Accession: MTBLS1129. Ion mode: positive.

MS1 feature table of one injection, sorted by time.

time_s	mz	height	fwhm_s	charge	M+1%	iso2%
638	955.439	4.4e3	2	-	-	-
638	466.215	4.2e3	3	-	-	-
638	951.421	4.0e3	2	-	-	-
638	150.996	3.4e3	2	-	-	-
638	94.966	3.1e3	5	-	-	-
638	467.716	3.1e3	2	-	-	-
638	227.942	2.8e3	2	-	-	-
638	124.956	1.4e4	5	-	-	-
638	246.861	1.2e4	2	-	-	-
638	953.432	7.8e3	2	-	-	-
638	225.911	7.5e3	3	-	-	-
638	155.974	6.1e3	6	-	-	-
638	108.961	6.0e3	6	-	-	-
638	480.721	5.1e3	3	2	84	-
638	286.892	4.7e3	5	-	-	-
638	945.400	4.4e3	1	-	-	-
638	213.888	3.8e3	3	-	-	-
638	296.860	3.8e3	4	-	-	-
638	238.943	3.7e3	4	-	-	-
638	189.113	3.6e3	4	-	-	-
638	264.873	3.5e3	16	-	-	-
638	524.855	3.4e3	6	-	-	-
638	359.817	3.3e3	3	-	-	-
638	500.840	3.0e3	9	1	53	-
638	90.507	2.0e4	6	-	-	-
638	133.927	1.1e4	4	-	-	-
638	279.859	7.7e3	3	-	-	-
638	231.898	6.9e3	17	-	-	-
638	90.008	6.9e3	11	-	-	-
638	99.512	6.7e3	6	-	-	-
638	254.915	5.9e3	3	-	-	-
638	285.892	4.5e3	15	-	-	-
638	223.987	4.1e3	7	-	-	-
638	295.866	4.1e3	3	-	-	-
638	100.510	2.9e3	6	-	-	-
639	142.976	1.8e4	12	-	-	-
639	259.892	1.4e4	5	-	-	-
639	126.970	1.3e4	4	-	-	-
639	278.894	8.1e3	2	-	-	-
639	91.504	8.0e3	6	-	-	-
639	486.821	6.4e3	7	1	29	-
639	186.955	5.7e3	6	-	-	-
639	363.788	5.6e3	17	-	-	-
639	294.861	5.2e3	4	-	-	-
639	297.868	4.3e3	2	-	-	-
639	408.781	4.2e3	4	-	-	-
639	127.457	4.1e3	7	-	-	-
639	245.914	3.7e3	8	-	-	-
639	72.937	3.6e3	22	-	-	-
639	88.509	3.5e3	10	-	-	-
639	199.976	3.2e3	4	-	-	-
639	201.975	2.9e3	6	-	-	-
639	276.895	2.1e4	19	-	-	-
639	68.993	1.5e4	10	-	-	-
639	98.512	1.3e4	14	-	-	-
639	127.967	8.8e3	4	-	-	-
639	125.082	8.6e3	7	-	-	-
639	303.883	8.5e3	6	-	-	-
639	165.112	6.4e3	5	-	-	-
639	136.462	6.3e3	8	-	-	-
639	149.956	5.9e3	6	-	-	-
639	265.900	5.4e3	8	-	-	-
639	156.986	4.7e3	7	-	-	-
639	304.893	3.7e3	18	-	-	-
639	117.958	3.3e3	8	-	-	-
639	504.839	3.3e3	3	-	-	-
639	147.971	3.0e3	8	-	-	-
639	252.975	3.0e3	2	-	-	-
639	275.888	1.4e4	8	-	-	-
639	115.978	1.2e4	13	-	-	-
639	184.985	3.9e3	7	-	-	-
639	262.919	2.8e3	6	-	-	-
640	195.992	4.0e3	9	-	-	-
640	348.825	3.4e3	18	-	-	-
640	81.520	1.8e4	8	-	-	-
641	347.817	2.0e4	13	-	-	-
641	112.956	1.6e4	13	-	-	-
641	239.966	1.2e4	8	-	-	-
641	61.007	6.1e3	8	-	-	-
641	272.926	5.9e3	3	-	-	-
641	392.815	1.3e4	8	-	-	-
641	325.869	3.3e3	10	-	-	-
642	176.971	1.2e4	15	-	-	-
642	82.014	4.3e3	15	-	-	-
642	260.925	2.2e4	11	-	-	-
642	167.012	1.8e4	19	-	-	-
642	126.956	9.0e3	21	-	-	-
642	236.939	6.0e3	25	-	-	-
642	244.946	5.1e3	12	-	-	-
642	372.870	3.8e3	9	1	32	-
642	360.849	3.8e3	12	-	-	-
642	151.033	3.7e3	4	-	-	-
642	365.828	3.3e3	12	-	-	-
642	282.903	2.9e3	3	-	-	-
642	237.907	5.5e3	9	-	-	-
642	344.874	3.0e3	9	-	-	-
643	184.001	7.7e3	15	-	-	-
643	388.842	3.7e3	15	-	-	-
643	167.549	2.8e3	17	-	-	-
643	226.955	2.8e3	14	-	-	-
643	56.966	2.7e3	14	-	-	-
643	449.782	2.9e3	9	-	-	-
643	171.992	2.1e4	22	-	-	-
643	208.942	1.6e4	14	-	-	-
643	297.875	6.5e3	10	-	-	-
643	191.939	4.1e3	35	-	-	-
643	298.878	3.1e3	14	-	-	-
643	223.990	3.0e3	3	-	-	-
643	321.898	2.7e3	30	-	-	-
644	148.976	5.6e3	16	-	-	-
644	257.979	4.1e3	8	-	-	-
646	199.975	3.8e3	14	-	-	-
647	131.971	7.0e3	29	-	-	-
647	320.829	4.5e3	18	-	-	-
647	246.861	7.7e3	7	-	-	-
647	175.534	3.4e3	22	-	-	-
647	259.892	1.8e4	4	-	-	-
647	302.926	3.9e3	34	-	-	-
649	259.895	1.8e4	17	-	-	-
649	215.927	2.9e3	2	-	-	-
650	277.863	4.6e3	4	-	-	-
650	234.949	3.7e3	5	-	-	-
651	318.898	6.1e3	22	1	10	-
651	334.870	5.7e3	16	-	-	-
651	261.898	4.4e3	2	-	-	-
651	152.994	5.6e3	28	-	-	-
651	169.046	3.6e3	20	-	-	-
651	252.968	3.0e3	2	-	-	-
652	155.990	6.5e3	21	-	-	-
652	295.880	2.9e3	26	-	-	-
652	195.956	3.4e3	3	-	-	-
652	236.942	4.8e3	3	-	-	-
653	323.878	3.6e3	17	-	-	-
654	279.910	2.7e3	8	-	-	-
654	261.898	4.0e3	6	-	-	-
655	285.892	3.0e3	6	-	-	-
656	277.863	3.2e3	2	-	-	-
657	336.909	4.8e3	29	-	-	-
657	234.946	3.8e3	7	-	-	-
658	145.955	2.8e3	24	-	-	-
658	190.965	2.9e3	31	-	-	-
659	218.974	5.6e3	15	-	-	-
659	278.935	3.1e3	8	-	-	-
659	236.070	1.1e4	3	-	-	-
660	305.899	6.1e3	36	-	-	-
660	88.953	1.6e4	1	-	-	-
660	198.942	1.3e4	2	-	-	-
660	188.921	1.0e4	3	-	-	-
660	77.039	6.5e3	1	-	-	-
660	368.846	6.1e3	3	-	-	-
660	100.112	5.0e3	2	-	-	-
660	187.928	3.4e3	2	-	-	-
660	229.143	3.4e3	2	-	-	-
660	200.995	2.2e4	27	-	-	-
660	290.945	3.7e3	10	-	-	-
660	307.905	3.5e3	72	-	-	-
660	288.920	2.8e3	11	-	-	-
660	352.880	2.8e3	21	-	-	-
662	218.974	4.8e3	6	-	-	-
662	278.935	3.1e3	3	-	-	-
663	184.003	2.8e3	7	-	-	-
665	217.994	3.1e3	4	-	-	-
668	111.968	4.8e3	20	-	-	-
668	112.956	3.6e3	17	-	-	-
668	217.997	2.9e3	1	-	-	-
669	276.895	5.2e3	12	-	-	-
669	234.946	2.9e3	11	-	-	-
671	279.092	5.0e3	40	-	-	-
671	219.899	3.7e3	5	-	-	-
671	247.891	2.9e3	27	-	-	-
672	236.073	1.9e4	6	-	-	-
674	155.976	3.8e3	5	-	-	-
676	217.994	3.1e3	5	-	-	-
676	279.907	3.7e3	13	-	-	-
677	278.935	3.5e3	32	-	-	-
677	273.951	1.8e4	36	-	-	-
679	155.976	3.2e3	3	-	-	-
680	219.005	5.1e3	14	-	-	-
680	236.939	4.5e3	2	-	-	-
680	217.997	3.1e3	2	-	-	-
680	325.915	3.9e3	39	-	-	-
681	236.942	4.7e3	8	-	-	-
681	254.997	5.3e3	26	-	-	-
682	195.959	5.8e3	28	-	-	-
682	276.895	2.9e3	2	-	-	-
684	279.907	3.7e3	5	-	-	-
684	239.966	2.8e3	13	-	-	-
685	217.994	3.2e3	2	-	-	-
686	220.166	2.9e3	5	1	18	-
687	165.046	2.8e3	21	-	-	-
688	279.907	3.6e3	2	-	-	-
689	274.965	3.0e3	6	-	-	-
689	219.896	2.7e3	11	-	-	-
690	88.953	1.9e4	1	-	-	-
690	77.039	1.4e4	2	-	-	-
690	198.942	1.2e4	1	-	-	-
690	188.921	1.0e4	1	-	-	-
690	231.909	6.8e3	30	-	-	-
690	220.875	6.2e3	3	-	-	-
690	280.097	6.0e3	1	-	-	-
690	100.112	5.3e3	1	-	-	-
690	368.846	4.4e3	2	-	-	-
690	461.806	2.9e3	2	-	-	-
690	216.951	2.8e3	3	-	-	-
691	279.907	4.1e3	3	-	-	-
692	131.972	2.9e3	25	-	-	-
692	279.910	3.7e3	3	-	-	-
693	274.961	2.9e3	3	-	-	-
695	195.962	5.0e3	3	-	-	-
695	272.933	2.7e3	4	-	-	-
697	165.047	3.2e3	29	-	-	-
697	220.169	2.8e3	2	-	-	-
699	279.907	4.0e3	5	-	-	-
699	274.961	3.4e3	7	-	-	-
699	239.969	2.8e3	4	1	28	-
701	220.169	2.9e3	6	-	-	-
702	325.916	3.5e3	7	-	-	-
702	236.942	3.9e3	5	-	-	-
703	220.023	8.6e3	36	-	-	-
705	274.965	3.3e3	4	-	-	-
705	357.074	2.9e3	3	-	-	-
705	272.936	2.8e3	3	-	-	-
705	219.899	2.9e3	10	-	-	-
706	158.027	2.1e4	72	-	-	-
706	156.041	2.8e3	4	-	-	-
708	219.008	4.1e3	6	-	-	-
708	236.942	3.8e3	5	-	-	-
710	272.933	2.9e3	4	-	-	-
711	274.961	3.5e3	5	-	-	-
713	271.920	5.7e3	2	-	-	-
714	218.000	3.0e3	5	-	-	-
717	220.169	3.0e3	3	-	-	-
717	239.969	2.8e3	2	-	-	-
717	272.933	2.7e3	2	-	-	-
718	357.081	3.1e3	7	-	-	-
